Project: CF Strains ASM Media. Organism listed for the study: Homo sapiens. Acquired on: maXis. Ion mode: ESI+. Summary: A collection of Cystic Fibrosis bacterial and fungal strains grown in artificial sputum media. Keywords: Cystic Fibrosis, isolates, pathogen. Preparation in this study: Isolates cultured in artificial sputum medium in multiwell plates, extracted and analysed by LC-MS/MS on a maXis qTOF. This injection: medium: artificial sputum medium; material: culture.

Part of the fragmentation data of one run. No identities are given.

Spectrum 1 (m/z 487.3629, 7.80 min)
193.088   8
207.063   7
219.113   8
221.154   9
229.039   11
231.044   9
259.185   9
261.179   8
286.088   10
315.208   8
360.111   9
394.956   8
457.210   9
487.361   100

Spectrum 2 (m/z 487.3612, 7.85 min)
131.001   9
149.019   9
162.061   9
175.148   9
217.081   9
224.146   10
239.092   10
239.246   9
295.186   10
300.080   9
314.170   9
375.327   10
485.290   9
487.361   100

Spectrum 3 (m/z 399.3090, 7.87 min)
95.087   13
107.091   11
121.069   13
147.045   10
183.177   11
221.076   15
222.088   10
222.838   11
232.129   11
270.022   15
291.058   10
314.308   14
397.233   11
399.309   100

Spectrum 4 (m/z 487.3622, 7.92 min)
109.113   8
110.971   7
181.139   6
184.058   6
197.077   6
202.113   8
236.129   6
243.105   7
264.132   6
266.166   7
374.162   7
392.967   6
474.421   7
487.362   100

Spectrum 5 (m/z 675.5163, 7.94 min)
89.058   9
184.070   14
197.080   9
319.224   10
321.241   100
322.251   12
322.298   8
374.224   14
376.247   12
377.266   53
378.271   19
397.233   9
425.221   10
455.319   9

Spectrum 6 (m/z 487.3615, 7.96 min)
85.105   11
105.036   9
137.060   12
151.086   12
182.164   9
197.130   9
210.071   10
211.092   11
264.124   19
340.168   10
358.156   9
376.163   12
485.307   10
487.362   100

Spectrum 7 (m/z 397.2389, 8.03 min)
109.109   42
114.094   48
125.004   40
160.907   34
181.085   36
183.103   42
202.051   36
266.280   39
285.113   61
290.296   39
311.134   35
314.210   41
324.206   40
397.238   100

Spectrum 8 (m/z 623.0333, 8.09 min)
89.066   28
289.948   33
331.957   35
377.230   31
393.975   29
415.966   44
477.989   72
485.299   26
531.378   27
535.055   25
540.004   88
541.010   30
558.025   45
623.035   100

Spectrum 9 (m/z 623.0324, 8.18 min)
122.070   22
137.114   22
139.051   21
331.227   20
351.953   22
353.956   20
373.968   38
451.245   21
475.995   34
477.990   41
540.008   100
541.014   30
558.019   44
623.034   64

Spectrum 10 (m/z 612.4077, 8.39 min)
117.092   11
157.103   17
175.136   8
186.125   12
245.120   8
343.177   8
354.272   9
358.242   9
447.292   17
503.321   9
609.361   14
610.368   12
610.425   8
612.401   100

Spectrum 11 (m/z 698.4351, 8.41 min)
109.108   14
304.143   14
334.236   14
353.272   18
367.244   26
368.246   21
371.223   14
372.154   18
523.243   14
524.244   13
569.298   14
638.415   42
639.424   14
698.435   100

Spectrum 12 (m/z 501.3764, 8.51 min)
123.084   10
132.892   7
135.085   7
141.055   7
172.963   7
177.089   7
193.126   11
197.081   13
212.104   7
213.074   7
237.738   8
309.176   8
317.116   7
501.376   100

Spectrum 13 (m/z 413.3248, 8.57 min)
119.055   3
153.057   15
156.174   3
179.113   4
183.067   4
196.046   3
202.109   3
231.152   4
327.077   3
328.303   3
340.318   3
366.350   4
369.725   3
413.324   100

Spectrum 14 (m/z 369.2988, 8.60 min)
86.056   11
95.086   12
117.113   13
118.966   12
123.116   13
131.095   15
133.101   14
158.120   17
173.136   11
195.073   13
260.123   11
261.041   11
326.329   12
369.298   100

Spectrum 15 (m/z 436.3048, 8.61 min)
80.952   10
132.109   12
133.103   23
157.012   10
190.129   12
201.150   13
210.867   15
213.052   10
252.157   10
268.985   15
297.191   14
324.181   36
325.185   20
436.306   100

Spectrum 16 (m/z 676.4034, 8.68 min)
197.057   9
209.147   7
231.100   8
260.164   11
267.129   7
270.169   7
306.170   16
325.187   7
380.252   7
408.214   8
504.252   9
616.381   25
616.428   10
676.403   100

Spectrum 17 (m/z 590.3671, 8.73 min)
188.142   11
218.158   11
234.150   32
262.145   21
278.142   13
280.157   47
281.158   12
298.168   12
358.198   11
418.219   23
530.348   40
531.350   28
588.356   13
590.367   100

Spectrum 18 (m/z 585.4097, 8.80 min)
188.146   20
216.139   30
234.151   41
235.134   20
253.148   23
260.131   29
262.143   40
278.142   23
280.157   100
298.168   23
354.233   24
397.373   38
421.259   76
422.264   26

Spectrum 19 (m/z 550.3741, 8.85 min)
87.045   20
223.093   14
267.770   14
276.159   48
322.172   26
323.163   14
336.176   18
355.075   18
378.231   22
379.227   17
381.185   20
434.290   33
548.351   27
550.372   100

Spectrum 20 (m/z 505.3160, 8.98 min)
162.124   10
195.001   10
205.170   17
213.110   10
237.114   74
238.118   14
260.155   10
271.175   13
393.188   14
442.286   13
443.305   12
502.302   11
503.305   12
505.315   100

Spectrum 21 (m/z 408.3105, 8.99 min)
86.098   28
117.068   23
134.033   24
143.088   28
174.105   25
177.108   27
184.076   100
192.138   27
195.095   27
220.023   31
250.179   37
279.180   23
283.266   33
293.168   23

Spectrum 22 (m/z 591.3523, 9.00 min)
235.134   32
253.150   20
263.127   42
281.139   54
282.141   24
286.148   36
322.162   19
350.163   18
419.207   20
531.326   34
532.335   25
589.346   19
589.377   21
591.352   100

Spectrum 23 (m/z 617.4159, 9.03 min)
213.116   19
234.117   16
284.151   17
293.154   14
305.170   14
417.276   22
446.255   25
477.317   26
505.293   22
540.012   18
557.395   23
558.384   14
615.589   17
617.416   100

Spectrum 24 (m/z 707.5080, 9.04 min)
184.074   52
265.113   23
283.127   43
338.162   23
353.263   36
389.209   33
435.289   28
453.296   26
454.285   24
565.538   30
649.387   28
704.455   54
705.500   31
707.509   100

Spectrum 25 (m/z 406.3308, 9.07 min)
165.018   54
167.067   58
182.081   100
184.077   59
192.139   58
204.144   56
249.045   50
249.158   53
264.789   67
277.141   54
283.265   61
292.151   58
298.189   57
361.328   50

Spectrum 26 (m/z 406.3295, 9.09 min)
78.030   55
122.054   56
168.057   51
171.135   52
184.076   100
196.107   61
197.194   50
251.129   55
272.199   50
286.017   52
326.311   51
337.252   48
360.333   60
364.238   58

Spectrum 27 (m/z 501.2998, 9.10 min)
118.089   18
125.024   11
125.096   23
197.076   13
203.128   12
231.099   16
237.113   17
240.141   13
270.228   12
290.203   16
313.277   13
337.077   13
499.357   12
501.297   100

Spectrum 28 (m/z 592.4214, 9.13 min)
192.100   33
235.137   86
245.123   54
281.140   41
282.143   38
310.307   44
322.170   100
332.147   43
350.167   76
480.291   49
531.332   45
577.546   36
590.468   40
592.419   62

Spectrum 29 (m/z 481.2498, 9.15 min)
87.042   17
131.086   23
155.117   14
159.081   34
167.072   17
209.084   14
211.118   14
224.098   15
275.080   23
366.217   20
370.260   15
375.277   16
425.184   44
481.247   100

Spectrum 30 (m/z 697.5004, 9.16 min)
117.089   37
157.103   39
175.138   57
186.126   70
215.144   43
233.178   52
244.169   33
334.168   82
352.179   100
505.346   36
693.423   34
694.412   32
694.447   36
695.438   34

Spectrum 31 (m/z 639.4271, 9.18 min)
219.177   100
220.181   23
238.113   11
252.271   23
264.268   21
282.277   13
318.225   11
341.306   19
442.278   19
527.292   14
556.407   11
636.409   33
637.411   33
639.429   40

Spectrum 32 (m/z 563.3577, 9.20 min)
109.104   14
213.183   14
239.086   20
265.258   21
276.764   14
308.153   14
309.320   14
451.230   30
452.235   45
452.313   14
505.352   16
560.395   37
561.337   30
563.358   100

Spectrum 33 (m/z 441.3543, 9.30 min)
93.014   13
95.088   10
113.066   10
120.079   10
125.025   11
167.037   14
185.043   10
213.121   10
225.164   10
265.102   10
328.192   16
384.345   10
438.375   12
441.356   100

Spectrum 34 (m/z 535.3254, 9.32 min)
195.063   23
211.062   58
213.079   37
235.168   28
250.147   28
264.271   34
267.120   33
282.278   35
296.146   36
419.240   29
423.201   35
425.230   30
475.303   42
535.322   100

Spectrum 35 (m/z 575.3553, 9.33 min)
83.093   18
107.093   16
181.128   15
207.206   15
223.147   17
460.265   20
461.292   22
462.280   18
463.232   49
464.234   20
531.336   38
572.399   33
573.418   44
575.357   100

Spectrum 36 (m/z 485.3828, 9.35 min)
123.082   9
125.082   9
133.098   8
150.118   7
152.085   8
165.097   8
179.122   8
215.146   7
375.188   7
382.089   8
455.948   8
469.409   12
483.371   9
485.383   100

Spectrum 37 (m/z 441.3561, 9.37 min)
96.093   6
102.038   6
120.080   7
121.064   6
139.128   6
145.099   5
179.188   6
246.982   6
274.138   6
356.303   5
376.329   6
399.278   6
438.365   6
441.355   100

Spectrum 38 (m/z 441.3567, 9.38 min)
106.077   6
125.026   7
135.041   6
161.131   6
183.067   7
189.125   6
191.057   7
239.123   7
273.167   8
295.312   7
327.317   10
384.326   12
424.452   6
441.357   100

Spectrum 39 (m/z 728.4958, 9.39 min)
117.091   20
157.102   14
175.137   15
184.077   100
185.077   13
186.124   39
233.175   19
244.167   32
273.186   25
365.173   12
366.149   12
389.252   12
447.292   20
589.579   18

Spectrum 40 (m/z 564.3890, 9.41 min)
197.080   27
240.123   46
258.138   39
262.150   25
309.205   26
370.261   100
392.243   39
452.265   27
482.387   53
504.365   91
505.377   61
506.376   32
562.324   28
564.389   77

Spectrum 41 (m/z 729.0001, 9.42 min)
175.133   12
184.074   100
185.078   13
186.128   14
215.146   14
235.162   15
244.170   13
302.208   12
309.222   13
447.295   19
564.378   16
633.583   13
727.464   12
729.006   15

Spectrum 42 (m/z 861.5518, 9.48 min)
415.176   91
416.180   25
471.237   100
472.241   25
527.302   81
528.304   28
529.308   17
563.227   21
581.238   39
583.243   11
619.293   25
637.303   21
675.354   18
731.415   20

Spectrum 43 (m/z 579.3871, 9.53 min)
146.942   11
149.096   10
185.136   10
190.056   11
238.105   13
247.129   11
465.241   35
466.239   11
467.263   17
468.269   14
507.311   10
577.375   50
577.441   10
579.387   100

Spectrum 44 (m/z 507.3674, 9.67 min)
95.087   15
127.075   15
143.035   15
147.120   15
195.103   18
198.097   14
227.105   16
313.274   15
314.285   16
323.101   14
362.283   15
503.312   14
505.399   14
507.365   100

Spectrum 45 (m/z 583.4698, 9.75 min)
132.102   27
138.056   16
210.115   15
212.129   21
215.079   15
238.108   100
239.114   33
253.175   17
256.120   27
257.124   18
296.189   26
308.220   15
368.254   14
424.346   16

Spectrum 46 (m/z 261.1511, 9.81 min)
104.051   7
119.078   8
130.065   6
146.060   19
147.068   29
160.076   5
161.048   4
175.065   100
188.073   25
189.077   8

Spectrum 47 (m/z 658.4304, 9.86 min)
294.134   6
311.177   8
336.176   6
339.274   6
341.156   6
358.170   7
470.278   6
498.342   6
578.461   8
598.403   7
599.437   13
655.465   21
656.469   18
658.431   100

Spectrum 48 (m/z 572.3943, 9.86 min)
175.111   9
193.121   9
194.130   10
202.122   12
220.132   10
248.131   20
266.140   24
288.123   8
400.245   21
460.265   21
512.376   11
513.375   10
570.454   11
572.393   100

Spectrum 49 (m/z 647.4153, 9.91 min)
205.088   27
235.133   31
260.164   29
263.132   28
264.269   65
312.329   84
313.329   27
338.342   38
408.207   34
538.344   41
587.385   51
645.441   30
645.477   53
647.416   100

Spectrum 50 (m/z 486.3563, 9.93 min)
107.085   18
149.063   23
156.087   13
166.130   16
195.064   16
201.110   14
250.099   14
255.234   13
265.066   23
321.127   26
360.321   15
374.231   54
375.233   13
486.354   100

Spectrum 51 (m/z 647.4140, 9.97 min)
235.135   44
263.129   43
264.272   25
280.174   8
281.141   40
282.145   9
299.152   17
312.327   8
475.274   20
476.268   13
538.340   17
587.388   22
645.489   12
647.415   100

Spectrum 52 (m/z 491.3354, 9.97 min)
126.024   11
150.101   11
154.099   14
166.094   12
176.178   17
227.081   12
235.137   16
323.051   14
330.819   12
379.208   40
433.377   12
462.473   12
489.364   14
491.334   100

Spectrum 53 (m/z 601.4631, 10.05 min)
85.103   7
89.071   6
117.096   6
140.117   6
182.167   6
254.279   6
276.168   5
322.160   10
336.187   6
421.259   9
459.328   6
494.300   8
529.468   6
601.467   100

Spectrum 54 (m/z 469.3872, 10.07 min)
97.125   8
99.045   4
120.093   7
191.181   5
212.090   5
287.178   5
311.705   5
321.257   5
354.318   5
378.372   5
391.161   7
462.423   6
466.819   4
469.388   100

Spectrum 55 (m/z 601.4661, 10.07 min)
134.089   15
173.141   12
217.128   12
234.114   13
234.151   12
237.111   12
276.160   19
295.207   12
322.162   35
340.172   16
406.295   13
421.256   34
434.290   15
601.462   100

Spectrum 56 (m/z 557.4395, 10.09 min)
81.069   4
87.044   4
123.115   5
136.120   5
143.085   5
159.121   4
264.267   6
281.279   5
293.215   5
296.171   5
423.674   5
451.662   4
555.527   5
557.441   100

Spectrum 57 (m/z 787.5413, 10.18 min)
184.076   88
185.077   17
306.139   12
309.131   11
311.115   17
351.233   11
443.254   11
444.267   13
690.661   17
705.546   20
707.546   12
727.522   40
728.521   17
787.542   100

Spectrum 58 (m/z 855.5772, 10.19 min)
184.077   18
376.182   16
378.196   49
379.191   18
415.219   27
420.202   22
434.251   22
435.258   22
452.267   20
691.461   18
792.585   20
798.522   16
852.533   25
855.572   100

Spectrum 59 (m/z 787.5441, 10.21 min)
184.074   100
185.079   8
260.167   17
293.099   7
311.111   7
605.555   7
675.437   7
689.639   7
705.547   10
706.536   7
723.482   7
727.515   12
728.523   9
787.542   57

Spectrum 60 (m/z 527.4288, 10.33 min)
78.983   14
89.062   13
119.086   10
123.053   14
125.098   14
143.011   13
195.084   10
245.136   11
315.225   10
339.311   12
347.329   12
486.293   11
524.618   10
527.430   100

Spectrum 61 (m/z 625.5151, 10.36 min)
221.049   13
239.054   20
264.271   43
265.274   20
266.282   16
282.283   18
455.203   15
477.990   13
511.271   20
540.009   13
559.022   16
622.032   100
622.459   21
623.031   19

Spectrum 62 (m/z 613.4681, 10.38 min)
169.050   69
169.091   30
179.072   23
195.067   64
196.069   29
197.082   26
221.046   79
223.065   62
239.058   100
241.071   68
257.069   33
299.066   31
355.071   38
356.069   26

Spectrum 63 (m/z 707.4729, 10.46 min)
165.125   6
214.046   6
224.090   6
336.146   7
345.186   8
368.200   8
550.419   8
577.419   8
595.342   9
624.480   6
646.469   12
704.474   14
705.457   29
707.470   100

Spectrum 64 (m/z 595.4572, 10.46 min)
155.093   17
193.140   18
236.132   18
262.108   20
264.123   48
267.081   17
309.339   17
310.309   67
313.200   29
328.339   23
340.358   24
350.127   18
407.191   32
595.454   100

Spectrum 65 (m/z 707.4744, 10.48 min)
157.124   7
246.149   8
308.155   6
400.235   6
445.268   10
534.333   8
594.354   6
595.344   12
624.483   15
646.465   7
647.465   13
704.472   7
705.456   14
707.471   100

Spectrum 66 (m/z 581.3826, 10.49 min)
90.980   12
131.036   14
165.135   11
192.139   14
237.135   12
264.123   16
264.269   12
282.279   20
303.242   12
389.260   12
471.331   12
497.273   17
500.293   12
581.383   100

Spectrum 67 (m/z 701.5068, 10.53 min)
157.125   7
228.133   3
375.194   5
445.267   4
459.243   4
459.317   13
460.320   4
477.271   3
487.307   3
589.383   12
590.386   5
603.537   5
605.561   6
701.506   100

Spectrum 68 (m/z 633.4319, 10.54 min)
81.070   18
177.087   16
238.247   14
264.270   48
291.240   14
391.179   14
409.188   19
521.312   30
522.313   17
574.420   14
616.484   17
631.406   21
631.437   17
633.437   100

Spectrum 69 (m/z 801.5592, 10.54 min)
145.084   25
162.958   25
184.076   100
185.135   29
289.232   25
291.084   40
311.077   24
311.116   26
333.103   28
367.174   32
607.495   25
633.520   28
662.626   27
801.558   73

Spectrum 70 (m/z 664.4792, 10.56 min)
234.152   29
252.271   51
264.270   100
282.277   29
309.133   37
334.196   29
336.221   31
390.268   30
396.242   31
508.363   30
552.357   58
662.472   36
662.500   31
664.478   82

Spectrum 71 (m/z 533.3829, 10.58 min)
109.100   7
151.111   6
266.177   8
267.185   8
281.296   28
282.281   100
299.308   31
310.310   7
378.298   13
380.319   6
421.252   6
531.393   6
531.425   7
533.384   10

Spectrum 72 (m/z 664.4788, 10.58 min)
107.087   18
252.270   21
264.272   48
309.134   30
334.200   22
508.362   32
509.369   23
548.392   21
552.349   27
554.359   21
604.455   25
661.472   25
662.488   35
664.479   100

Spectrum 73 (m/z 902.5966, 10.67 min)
87.045   13
175.150   7
406.184   11
432.215   7
481.238   7
568.904   8
736.594   8
738.542   19
739.555   9
782.604   7
842.569   10
899.592   10
900.576   16
902.597   100

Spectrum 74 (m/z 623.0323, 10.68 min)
189.092   33
264.271   56
265.271   34
279.761   31
282.277   38
475.992   39
505.387   31
540.004   100
558.022   38
619.392   30
620.376   37
620.448   29
621.448   45
623.029   95

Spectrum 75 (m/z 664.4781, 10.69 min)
260.133   12
264.272   13
278.138   11
380.204   15
440.234   14
492.332   18
496.292   13
548.398   10
552.355   80
553.358   18
622.481   11
661.461   13
662.480   21
664.480   100

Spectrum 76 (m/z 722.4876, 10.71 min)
95.084   24
184.073   37
221.081   24
267.088   33
285.097   35
577.512   25
578.516   20
610.367   22
661.577   16
662.464   27
679.531   18
719.465   69
720.474   44
722.491   100

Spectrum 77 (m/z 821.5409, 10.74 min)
184.074   17
265.105   22
309.139   18
323.117   20
360.178   18
389.193   17
588.390   19
649.433   16
761.522   26
762.525   16
817.555   41
818.570   23
819.528   49
821.539   100

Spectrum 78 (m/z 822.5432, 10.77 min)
117.096   25
265.112   46
281.111   29
283.119   83
364.214   30
633.567   34
751.495   26
759.496   28
759.620   29
761.521   32
818.564   58
819.524   87
820.541   100
822.542   98

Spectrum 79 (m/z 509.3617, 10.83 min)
158.070   4
226.851   4
270.879   6
282.284   10
283.278   4
285.110   15
353.136   4
356.194   6
386.359   4
393.223   4
397.237   54
398.240   21
461.388   4
509.361   100

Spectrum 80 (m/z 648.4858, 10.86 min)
188.109   21
190.122   44
262.256   24
264.269   47
265.275   33
286.146   96
304.155   69
332.221   23
378.231   100
379.233   47
406.223   34
407.229   19
490.350   20
648.487   64

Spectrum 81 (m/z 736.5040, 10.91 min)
184.076   56
185.075   10
195.104   16
235.097   15
239.092   25
257.104   11
564.356   12
623.380   20
675.475   21
732.528   17
733.481   48
734.511   87
734.604   12
736.505   100

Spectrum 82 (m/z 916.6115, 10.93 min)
87.005   8
203.125   9
289.212   8
342.176   8
360.186   11
361.177   7
378.194   16
671.494   7
804.499   7
855.609   14
856.592   7
913.613   11
914.601   16
916.613   100

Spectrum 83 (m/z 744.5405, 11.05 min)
153.059   6
164.168   6
223.097   9
233.087   6
251.093   6
260.130   6
260.167   9
381.231   6
604.561   6
632.419   10
684.516   6
688.519   6
742.515   15
744.540   100

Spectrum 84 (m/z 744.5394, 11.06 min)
153.061   4
260.168   4
269.103   4
290.143   5
308.151   5
604.547   4
605.536   4
605.565   4
632.411   8
633.416   5
689.597   4
700.418   5
742.521   6
744.539   100

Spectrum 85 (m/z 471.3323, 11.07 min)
121.018   20
133.066   17
140.906   14
189.051   11
195.117   17
247.107   12
254.248   11
255.126   14
314.343   10
317.232   11
341.221   11
383.987   11
469.397   13
471.331   100

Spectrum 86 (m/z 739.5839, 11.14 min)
234.154   29
262.143   19
280.154   20
288.123   20
290.139   21
306.133   35
307.140   17
308.151   100
309.152   29
324.147   16
381.233   19
630.408   20
735.500   28
736.494   16

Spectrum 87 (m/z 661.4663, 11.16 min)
277.184   6
279.196   9
306.282   6
437.230   6
477.319   23
507.325   6
549.342   7
550.343   7
551.357   8
645.233   6
658.498   10
659.435   7
659.505   9
661.466   100

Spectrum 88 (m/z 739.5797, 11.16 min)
240.095   11
251.092   16
262.142   19
269.106   14
280.156   10
288.125   18
290.138   19
306.137   20
308.150   100
309.158   14
438.280   13
570.390   12
599.499   13
737.513   10

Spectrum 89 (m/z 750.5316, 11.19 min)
251.093   17
269.105   17
554.409   6
636.407   9
666.525   17
687.480   11
687.527   6
688.517   22
689.510   19
746.549   16
747.503   52
748.527   100
748.630   8
750.528   22

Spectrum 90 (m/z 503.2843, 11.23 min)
269.164   15
305.037   11
319.250   11
353.232   11
357.181   12
371.171   14
385.234   12
399.233   12
457.276   21
458.278   12
459.251   11
461.225   12
501.370   12
503.283   100

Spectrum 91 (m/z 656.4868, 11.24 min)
191.125   13
201.073   13
208.136   12
225.075   29
264.268   15
288.233   25
432.230   20
477.322   30
478.321   16
544.357   26
546.363   17
653.459   12
654.371   12
656.484   100
